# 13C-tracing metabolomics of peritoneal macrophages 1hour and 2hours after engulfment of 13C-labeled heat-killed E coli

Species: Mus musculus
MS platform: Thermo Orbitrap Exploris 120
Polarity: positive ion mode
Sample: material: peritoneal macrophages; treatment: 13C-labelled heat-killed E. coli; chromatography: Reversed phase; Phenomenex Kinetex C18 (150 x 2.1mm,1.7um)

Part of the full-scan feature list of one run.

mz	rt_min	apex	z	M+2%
369.264	1.95	1.7e5	1	-
199.130	1.95	1.0e5	-	-
251.619	1.95	8.3e4	2	-
372.293	1.95	7.8e4	-	-
250.619	1.95	6.6e4	-	-
184.002	1.95	6.5e4	-	-
141.091	1.95	6.2e4	-	-
533.285	1.95	5.5e4	-	-
285.290	1.95	4.5e4	-	-
512.307	1.95	4.3e4	-	-
544.345	1.95	3.8e4	-	-
422.311	1.95	5.5e5	1	-
508.376	1.95	1.9e5	1	-
443.241	1.95	1.5e5	-	-
494.361	1.95	6.2e4	-	-
109.516	1.95	3.8e4	-	-
185.997	1.95	3.6e4	-	-
207.018	1.96	2.4e5	-	-
216.141	1.96	2.1e5	-	-
245.211	1.96	1.8e5	-	-
388.306	1.96	1.0e5	-	-
186.222	1.96	6.6e4	-	-
272.258	1.96	6.1e4	-	-
288.253	1.96	3.9e4	-	-
397.183	1.96	3.8e4	-	-
365.193	1.96	5.8e4	-	-
371.316	1.96	5.5e4	-	-
133.033	1.96	5.2e4	-	-
153.993	1.96	4.5e4	-	-
288.290	1.97	1.4e5	-	-
267.193	1.97	1.0e5	-	-
400.764	1.97	9.8e4	-	-
90.008	1.97	9.5e4	-	-
219.195	1.97	8.6e4	-	-
165.991	1.97	8.5e4	-	-
344.280	1.97	7.3e4	-	-
133.530	1.97	6.1e4	-	-
181.122	1.97	5.3e4	-	-
383.204	1.97	4.9e4	-	-
157.122	1.97	4.5e4	-	-
362.217	1.97	4.2e4	-	-
550.387	1.97	4.2e4	-	-
311.221	1.97	4.1e4	-	-
249.221	1.97	4.1e4	-	-
227.201	1.97	3.1e5	1	-
339.289	1.97	1.0e5	-	-
215.164	1.97	1.0e5	-	-
224.989	1.97	7.0e4	-	-
383.259	1.97	5.5e4	-	-
736.513	1.97	3.8e4	-	-
343.295	1.98	4.2e5	1	-
365.278	1.98	1.9e5	-	-
186.131	1.98	1.6e5	-	-
197.154	1.98	1.1e5	-	-
429.217	1.98	5.7e4	-	-
237.146	1.98	5.2e4	-	-
179.143	1.98	5.0e4	-	-
244.263	1.98	4.8e4	-	-
181.988	1.98	4.4e4	-	-
339.141	1.98	4.1e4	-	-
334.186	1.98	4.0e4	-	-
143.107	1.98	3.9e4	-	-
546.353	1.98	2.7e5	1	-
214.180	1.98	1.2e5	-	-
236.162	1.98	1.0e5	-	-
99.081	1.98	6.7e4	-	-
311.147	1.98	6.5e4	-	-
298.274	1.98	5.5e4	-	-
489.231	1.98	4.3e4	-	-
213.110	1.98	3.9e4	-	-
227.164	1.98	9.0e4	-	-
401.266	1.98	5.9e4	-	-
414.321	1.98	4.8e4	-	-
271.227	1.98	4.2e4	-	-
125.096	1.98	3.9e4	-	-
246.152	1.99	6.2e5	1	5
526.314	1.99	1.9e5	-	-
442.338	1.99	5.5e4	-	-
415.194	1.99	5.2e4	-	-
205.017	1.99	4.6e4	-	-
410.239	1.99	4.3e4	-	-
346.259	1.99	4.0e4	-	-
163.112	1.99	4.3e5	1	-
381.189	1.99	4.2e4	-	-
109.522	2.00	2.5e5	-	-
235.114	2.00	1.1e5	-	-
762.528	2.00	1.1e5	-	-
214.601	2.00	9.2e4	-	-
90.009	2.00	6.3e4	-	-
343.267	2.00	5.8e4	-	-
236.112	2.00	5.6e4	-	-
426.194	2.00	4.6e4	-	-
299.110	2.00	4.1e5	1	-
388.277	2.00	2.1e5	-	-
376.306	2.00	1.8e5	-	-
277.128	2.00	1.6e5	-	-
375.212	2.00	1.6e5	-	-
322.186	2.00	1.6e5	-	-
277.216	2.00	1.4e5	-	-
327.141	2.00	1.2e5	-	-
